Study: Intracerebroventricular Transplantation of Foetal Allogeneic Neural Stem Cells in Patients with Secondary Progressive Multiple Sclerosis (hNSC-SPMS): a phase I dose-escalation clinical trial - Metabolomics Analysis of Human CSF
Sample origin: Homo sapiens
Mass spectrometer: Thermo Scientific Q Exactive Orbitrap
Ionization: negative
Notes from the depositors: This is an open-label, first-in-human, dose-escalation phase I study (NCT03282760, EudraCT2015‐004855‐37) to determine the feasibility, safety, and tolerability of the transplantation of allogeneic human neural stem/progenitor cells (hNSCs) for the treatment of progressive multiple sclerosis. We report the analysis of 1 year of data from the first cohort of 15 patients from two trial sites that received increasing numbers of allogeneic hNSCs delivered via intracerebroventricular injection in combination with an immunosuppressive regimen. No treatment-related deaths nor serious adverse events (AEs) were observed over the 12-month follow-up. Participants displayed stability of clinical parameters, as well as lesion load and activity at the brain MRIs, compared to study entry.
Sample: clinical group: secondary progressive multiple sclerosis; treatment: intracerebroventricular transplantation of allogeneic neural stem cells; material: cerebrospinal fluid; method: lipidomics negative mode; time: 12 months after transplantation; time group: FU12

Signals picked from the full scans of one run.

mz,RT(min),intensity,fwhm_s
212.9476,3.41,1.4e4,25
281.1874,3.41,9.4e3,5
224.9739,3.41,8.9e3,3
188.9712,3.42,2.2e4,27
337.2366,3.42,2.2e4,40
174.0013,3.42,2.2e4,68
125.0708,3.42,1.3e4,66
647.1088,3.42,1.1e4,8
187.1082,3.42,9.1e3,11
214.1892,3.42,9.1e3,6
207.0876,3.42,9.0e3,7
533.3525,3.42,3.9e4,22
172.9935,3.42,2.8e4,28
218.0427,3.42,1.2e4,24
231.1431,3.42,1.1e4,52
321.0507,3.42,9.6e3,2
218.9989,3.43,1.2e4,29
251.1403,3.43,1.1e4,17
312.1725,3.43,8.6e3,5
818.5932,3.44,5.7e4,3
663.5691,3.45,1.3e4,3
320.9549,3.45,1.1e4,19
320.9909,3.45,1.0e4,5
649.1076,3.45,9.5e3,4
216.8803,3.45,8.3e3,2
510.1190,3.45,7.3e3,4
474.3881,3.45,6.9e4,20
519.3912,3.45,5.6e4,20
381.3741,3.45,2.7e4,7
394.9819,3.45,1.2e4,26
431.0334,3.45,8.9e3,5
341.2085,3.46,1.1e4,10
202.1444,3.46,1.1e4,14
134.0461,3.46,1.0e4,25
285.2711,3.46,1.0e4,18
243.0536,3.46,9.1e3,4
173.0713,3.46,9.0e3,9
278.1881,3.46,8.5e3,5
318.9943,3.47,2.1e4,30
200.1733,3.47,1.0e4,6
184.1337,3.47,9.6e3,13
593.3736,3.47,3.8e4,18
189.9838,3.47,2.4e4,26
243.9532,3.47,1.9e4,35
261.1457,3.47,1.8e4,73
213.1241,3.47,1.3e4,69
346.0122,3.47,1.2e4,12
327.1930,3.47,1.0e4,3
280.1670,3.47,9.2e3,7
509.3621,3.48,5.6e4,13
237.9923,3.48,3.0e4,29
214.1446,3.48,2.4e4,76
520.3938,3.48,2.3e4,17
190.8587,3.48,1.2e4,14
596.1016,3.48,1.1e4,10
579.3581,3.48,9.8e3,4
475.3832,3.49,1.6e4,12
346.0016,3.49,9.2e3,7
551.0330,3.49,8.3e3,4
253.1558,3.50,1.5e4,22
208.9500,3.50,1.5e4,32
238.9691,3.50,1.4e4,32
140.0819,3.50,8.0e3,2
395.3897,3.50,2.1e4,6
198.0767,3.50,1.6e4,78
321.0507,3.50,1.0e4,13
245.1509,3.50,1.0e4,12
162.9645,3.51,1.7e4,32
245.1061,3.51,9.1e3,13
655.5528,3.52,1.2e4,6
241.1194,3.53,1.4e4,63
169.0611,3.53,1.1e4,8
253.0755,3.53,1.0e4,4
221.0670,3.53,7.7e3,4
210.1131,3.54,1.8e4,39
139.0502,3.54,8.3e3,7
288.1820,3.54,2.0e4,78
173.0813,3.54,1.2e4,45
126.0548,3.54,1.1e4,62
146.0812,3.54,1.1e4,53
286.2030,3.54,1.0e4,10
327.1929,3.54,9.8e3,11
185.0301,3.54,9.7e3,5
195.0771,3.54,8.7e3,9
448.0833,3.54,8.3e3,7
233.1547,3.54,8.0e3,9
275.0455,3.55,8.6e3,7
214.1084,3.56,9.9e3,6
184.1086,3.56,8.2e3,4
547.4226,3.57,3.2e4,13
683.5840,3.57,1.3e4,5
169.0862,3.57,1.1e4,14
160.0971,3.57,9.8e3,11
250.1201,3.57,9.5e3,3
200.1734,3.57,9.1e3,3
270.2525,3.57,7.7e3,4
199.0458,3.57,1.2e4,28
361.9900,3.57,1.2e4,24
574.1102,3.57,8.6e3,5
142.0499,3.57,7.7e3,4
220.0139,3.57,7.6e3,4
171.1132,3.58,3.3e4,73
238.1449,3.58,1.1e4,6
432.1240,3.58,1.0e4,2
177.9812,3.58,9.1e3,5
285.0267,3.58,8.1e3,3
204.1237,3.58,7.6e3,4
243.1352,3.59,9.6e3,10
196.1087,3.59,9.0e3,12
191.8575,3.59,9.0e3,21
211.9291,3.60,1.0e4,13
154.9328,3.61,8.2e3,12
210.9310,3.62,1.0e4,22
207.0875,3.62,9.5e3,5
164.9625,3.62,8.8e3,13
238.1448,3.63,8.5e3,4
257.1761,3.63,7.6e3,5
245.8950,3.64,1.2e4,20
473.2185,3.64,9.1e3,7
848.6674,3.64,8.2e3,3
284.0305,3.64,7.8e3,3
617.4830,3.64,5.3e4,15
152.0819,3.64,1.0e4,10
253.1558,3.64,9.5e3,8
653.4600,3.64,8.9e3,3
341.2082,3.64,7.1e3,3
270.2524,3.65,1.2e4,4
779.5723,3.65,1.0e4,9
171.0656,3.66,7.8e3,4
655.5527,3.67,2.5e4,5
605.4468,3.67,1.7e4,13
779.5175,3.67,1.4e4,11
155.0705,3.67,9.8e3,8
190.8587,3.67,8.9e3,4
184.1337,3.67,8.5e3,6
307.1948,3.67,7.9e3,3
185.0300,3.67,7.3e3,5
266.1515,3.68,1.3e4,84
425.2767,3.68,7.9e3,10
782.5473,3.68,1.5e4,15
223.3762,3.68,1.2e4,6
255.1719,3.68,9.5e3,3
187.1334,3.68,8.4e3,4
198.1243,3.69,8.9e3,5
306.2010,3.69,7.9e3,4
233.1547,3.69,7.6e3,6
701.5417,3.70,6.1e4,15
674.5683,3.70,1.1e4,8
449.0440,3.70,8.7e3,8
309.1744,3.70,7.9e3,4
282.2522,3.70,7.3e3,2
755.5279,3.70,1.4e4,12
468.2895,3.70,7.5e3,6
175.1332,3.71,7.9e3,4
691.5198,3.71,7.5e3,3
235.1451,3.71,7.2e3,4
683.5842,3.72,2.3e4,5
783.5489,3.72,1.2e4,7
706.5727,3.72,1.1e4,12
279.1719,3.72,1.0e4,4
702.5448,3.73,3.6e4,11
747.5465,3.73,1.3e4,14
215.0926,3.73,9.1e3,18
227.1400,3.73,1.2e4,66
357.0143,3.73,1.0e4,13
596.1223,3.73,8.8e3,3
757.5264,3.73,8.1e3,5
202.0981,3.73,7.7e3,4
223.1198,3.74,1.3e4,9
849.6695,3.74,1.1e4,17
142.0863,3.74,8.2e3,10
705.5722,3.75,3.3e4,16
673.5638,3.75,1.3e4,14
703.5442,3.75,1.4e4,10
200.1733,3.75,9.1e3,10
145.0859,3.75,7.3e3,3
687.5796,3.76,9.3e4,18
159.1017,3.76,1.0e4,14
292.2037,3.76,9.9e3,6
704.5691,3.77,6.0e4,17
418.1960,3.77,9.5e3,8
171.0141,3.77,7.2e3,6
202.1443,3.77,7.0e3,5
762.5637,3.78,4.0e4,16
737.5177,3.78,1.3e4,10
243.1795,3.78,8.8e3,3
272.1508,3.78,8.1e3,9
195.9690,3.78,7.9e3,8
574.1098,3.78,7.6e3,4
680.5507,3.78,2.6e4,16
846.6399,3.78,1.1e4,12
209.0850,3.78,8.3e3,9
142.0499,3.78,7.9e3,3
479.2556,3.78,7.9e3,5
761.5614,3.80,7.4e4,16
763.5634,3.80,2.2e4,11
764.5356,3.80,1.0e4,6
285.2710,3.80,1.0e4,25
265.9474,3.80,9.2e3,4
169.0862,3.80,9.2e3,36
205.0978,3.80,8.9e3,10
235.1450,3.80,8.6e3,3
845.6373,3.81,1.7e4,18
567.0064,3.81,1.3e4,4
594.3759,3.81,1.0e4,12
160.0970,3.81,8.8e3,12
503.2026,3.82,9.5e3,4
646.1320,3.82,1.1e4,23
534.3547,3.82,9.5e3,15
234.1248,3.82,8.9e3,12
196.0974,3.83,1.1e4,11
361.0125,3.83,7.9e3,5
205.1593,3.84,1.0e4,32
145.0860,3.84,8.5e3,2
162.0188,3.84,6.6e3,4
715.6109,3.84,1.1e5,16
848.6675,3.84,1.7e4,15
403.0006,3.84,1.2e4,27
391.3062,3.84,1.0e4,8
596.1022,3.84,7.4e3,4
438.1772,3.84,7.1e3,5
773.6348,3.85,2.2e4,21
691.5661,3.85,1.3e4,12
306.2010,3.85,1.0e4,5
340.2035,3.85,9.3e3,14
272.1507,3.85,8.9e3,9
279.1638,3.85,8.4e3,6
194.1181,3.85,8.1e3,7
479.2557,3.85,7.8e3,3
824.6481,3.85,7.2e3,3
267.1354,3.86,6.5e3,4
478.2171,3.86,9.5e3,10
253.1559,3.86,8.7e3,8
774.6373,3.87,1.4e4,20
223.3753,3.87,1.4e4,5
905.6589,3.87,1.4e4,17
197.9297,3.87,8.0e3,6
214.1083,3.87,8.0e3,6
243.1796,3.87,7.2e3,3
823.6469,3.88,1.3e4,15
822.6502,3.88,1.2e4,17
301.0240,3.88,9.3e3,10
247.0137,3.88,9.0e3,8
182.0928,3.89,8.9e3,17
188.0824,3.89,7.6e3,5
449.0982,3.89,7.3e3,3
567.0064,3.89,1.1e4,6
1098.9587,3.89,1.0e4,4
906.6612,3.89,8.4e3,7
861.7105,3.89,8.4e3,3
226.1083,3.89,8.0e3,2
204.1237,3.89,7.2e3,5
171.0657,3.90,9.6e3,10
179.0559,3.90,8.1e3,5
188.0922,3.90,7.6e3,5
821.6479,3.91,1.9e4,15
131.0702,3.91,9.9e3,27
330.2917,3.91,8.8e3,8
265.9473,3.92,9.0e3,19
239.1588,3.92,8.2e3,8
175.0870,3.92,7.6e3,7
497.1680,3.92,6.6e3,5
860.7107,3.92,1.8e4,16
307.1948,3.92,9.2e3,22
231.0903,3.93,8.2e3,7
253.0755,3.93,6.5e3,4
223.1085,3.94,1.1e4,20
240.1608,3.94,9.5e3,4
191.0820,3.94,8.8e3,7
187.1333,3.94,8.5e3,8
475.3835,3.94,7.9e3,13
286.0005,3.94,7.3e3,4
222.6788,3.96,1.2e4,6
259.1220,3.96,9.2e3,9
371.1570,3.96,8.9e3,11
438.1773,3.96,8.6e3,9
929.7679,3.96,7.8e3,7
217.1191,3.96,1.7e4,75
318.9934,3.96,1.1e4,18
306.2008,3.96,1.1e4,6
1097.9557,3.96,9.5e3,4
192.0773,3.96,8.9e3,7
143.0815,3.96,7.8e3,12
455.2028,3.96,7.5e3,4
229.1192,3.96,7.2e3,4
223.3759,3.97,1.6e4,5
357.0142,3.97,7.8e3,3
554.3469,3.98,1.1e4,7
245.1508,3.98,1.0e4,17
214.1891,3.98,8.5e3,3
242.1398,3.98,7.7e3,7
222.9884,3.98,1.1e4,6
215.1287,3.98,8.8e3,5
282.2523,3.99,9.8e3,18
309.1745,3.99,9.8e3,18
375.0426,3.99,9.7e3,15
196.1086,3.99,8.1e3,7
243.1795,3.99,7.7e3,2
239.2015,3.99,7.2e3,4
207.0874,3.99,6.8e3,5
859.7079,4.00,2.0e4,22
159.1017,4.00,9.1e3,15
243.1350,4.00,7.6e3,3
156.9801,4.00,7.3e3,6
485.0038,4.02,1.2e4,5
473.2186,4.02,8.3e3,6
145.0859,4.02,8.3e3,13
1073.8472,4.02,7.8e3,3
535.4064,4.02,1.4e4,28
292.0257,4.02,1.2e4,33
596.1221,4.02,8.9e3,6
171.0656,4.03,8.2e3,5
159.0767,4.04,1.7e4,64
275.0454,4.04,9.2e3,19
289.0324,4.04,8.6e3,9
272.1507,4.04,8.3e3,11
192.1024,4.04,6.9e3,2
270.2524,4.05,9.7e3,19
286.0004,4.05,7.7e3,3
478.2173,4.05,9.1e3,6
502.2088,4.05,9.0e3,14
990.8383,4.05,8.0e3,7
229.1637,4.05,6.7e3,3
173.0924,4.06,2.2e4,74
196.0975,4.06,1.1e4,24
199.0457,4.06,1.0e4,29
253.1559,4.06,9.9e3,18
197.9297,4.06,8.9e3,11
142.0499,4.06,7.9e3,5
171.1212,4.06,7.8e3,11
185.0300,4.06,7.8e3,5
1016.8550,4.07,8.7e3,5
367.3586,4.07,6.3e3,4
144.0656,4.08,2.9e4,85
320.9549,4.08,1.0e4,5
202.0981,4.08,1.0e4,8
214.1083,4.08,1.0e4,13
245.1061,4.08,9.5e3,7
391.3060,4.08,8.4e3,11
175.0869,4.08,7.2e3,4
152.0819,4.09,1.1e4,25
242.1398,4.09,9.3e3,4
247.0137,4.09,8.3e3,9
702.5430,4.09,7.5e3,4
148.0506,4.09,8.0e3,4
596.1219,4.09,7.7e3,3
475.3842,4.10,9.1e3,6
215.0926,4.10,9.0e3,7
300.0444,4.10,8.0e3,7
223.1199,4.10,7.6e3,3
164.0708,4.11,1.0e4,31
233.1546,4.11,9.9e3,15
187.1333,4.11,9.5e3,13
1098.9589,4.11,8.8e3,3
135.0552,4.11,8.6e3,13
205.0978,4.11,8.3e3,7
198.1243,4.11,1.1e4,28
373.0634,4.11,1.0e4,24
220.1091,4.11,8.2e3,8
142.0863,4.11,8.1e3,10
1074.8485,4.11,7.6e3,6
524.1130,4.12,1.0e4,3
171.0142,4.12,8.6e3,7
596.1022,4.12,8.0e3,4
279.1637,4.12,7.4e3,6
534.3546,4.13,1.2e4,35
182.0928,4.13,9.2e3,5
438.1773,4.13,8.1e3,3
330.9838,4.13,7.9e3,4
232.9648,4.13,2.3e4,59
223.3757,4.13,1.2e4,3
259.1220,4.13,1.2e4,10
218.0427,4.14,9.8e3,18
235.1451,4.14,8.3e3,6
139.0502,4.14,7.8e3,7
194.0930,4.15,9.6e3,9
234.1248,4.15,9.5e3,12
145.0860,4.15,9.3e3,10
196.1086,4.15,8.4e3,10
199.0973,4.15,7.1e3,6
292.0618,4.16,1.5e4,58
231.0904,4.16,1.1e4,20
223.1085,4.16,1.0e4,10
361.9898,4.16,1.0e4,22
226.1083,4.16,9.8e3,11
191.0821,4.16,8.9e3,13
171.0657,4.16,8.7e3,9
175.0969,4.16,8.4e3,6
168.0770,4.16,7.6e3,6
189.9790,4.16,3.1e4,64
161.0711,4.16,9.1e3,17
340.2036,4.16,8.7e3,5
175.1332,4.16,8.0e3,3
175.0869,4.16,8.0e3,6
596.1225,4.17,8.7e3,6
134.0460,4.17,8.2e3,7
156.9801,4.17,7.6e3,4
605.4463,4.17,7.2e3,7
475.3834,4.18,9.3e3,4
160.0970,4.18,9.2e3,11
